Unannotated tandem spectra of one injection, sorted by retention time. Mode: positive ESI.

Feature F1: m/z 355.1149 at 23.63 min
strong (>30%): 131.089 175.059 177.815 235.141 288.095 327.988 330.717 340.274 349.187 353.226 355.113
medium (5-30%): 125.130 151.039 187.145 237.191 258.750 291.193 292.906 312.879 316.064 321.883 342.371

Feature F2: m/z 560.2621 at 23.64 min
strong (>30%): 558.241 560.258
medium (5-30%): 132.093 149.137 161.135 181.070 198.072 259.109 261.111 278.986 305.028 309.735 351.357 378.182 391.058 417.838 461.138 466.660 479.142 522.263 550.257 557.245

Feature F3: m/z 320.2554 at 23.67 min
strong (>30%): 320.256
medium (5-30%): 125.015 147.072 171.131 182.900 198.959 209.870 223.929 232.010 251.911 255.898 261.110 269.125 278.120 280.756 281.126 285.895 297.903 299.905 300.859 306.903 310.057

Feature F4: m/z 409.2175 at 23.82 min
strong (>30%): 409.219
medium (5-30%): 148.031 233.934 239.180 262.910 263.255 279.880 283.053 284.162 284.863 297.258 344.098 347.238 349.354 353.690 362.884 365.837 370.719 382.857 387.241 393.148 406.695

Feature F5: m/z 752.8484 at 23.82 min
strong (>30%): 524.159 752.848
medium (5-30%): 140.132 209.188 227.104 435.091 484.188 485.243 553.856 556.237 574.247 583.243 613.857 651.453 654.213 655.251 671.917 674.224 679.699 679.787 679.948 685.316

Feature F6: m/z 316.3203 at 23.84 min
strong (>30%): 316.319
medium (5-30%): 106.085 117.006 165.056 173.133 207.050 207.959 223.976 249.031 251.116 254.880 260.917 261.049 267.916 272.148 276.890 279.900 285.028 288.095 295.047 301.228 314.207

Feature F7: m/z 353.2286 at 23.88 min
strong (>30%): 351.213 353.227
medium (5-30%): 90.932 153.088 170.923 180.100 204.969 225.156 231.050 231.089 233.122 245.200 256.107 270.893 288.046 291.888 300.925 310.071 334.358 334.874 339.388 350.656

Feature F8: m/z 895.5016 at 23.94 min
strong (>30%): 109.100 163.150 184.075 189.169 243.090 304.042 406.361 423.364 439.408 441.375 511.383 549.269 560.796 599.376 617.392 618.411 776.450 860.477 893.543
medium (5-30%): 129.054 407.378 617.475

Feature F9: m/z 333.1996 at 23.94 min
strong (>30%): 194.042 245.874 252.874 294.917 306.902 315.753 333.198
medium (5-30%): 141.068 218.039 220.050 276.914 295.126 296.059 298.133 299.082 307.129 309.913 312.921 315.202 319.809 322.118 323.054

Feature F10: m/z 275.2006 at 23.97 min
strong (>30%): 198.932 216.940 234.950 253.020
medium (5-30%): 184.102 186.974 187.099 213.921 216.963 228.058 231.945 234.086 235.953 236.960 239.938 243.094 252.962 257.970 266.966 269.915 271.922 273.311

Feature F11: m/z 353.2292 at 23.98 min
strong (>30%): 194.909 343.660 349.183 351.220 353.230
medium (5-30%): 168.994 193.085 207.065 247.902 261.055 261.229 267.821 298.226 313.118 315.774 323.050 331.057 332.840 332.967 335.039 338.891 340.882

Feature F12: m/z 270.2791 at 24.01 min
strong (>30%): 270.280
medium (5-30%): 107.084 113.127 141.038 149.013 152.962 154.815 164.148 185.102 211.973 215.883 224.265 228.957 229.897 232.904 236.108 244.945 246.907 258.932 259.909 265.279 267.987

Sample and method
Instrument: maXis
Sample: dose: 10 mg per 100 uL; run type: medium control; material: plant feed
Dataset: Autism MIA mouse model 20140808
Repository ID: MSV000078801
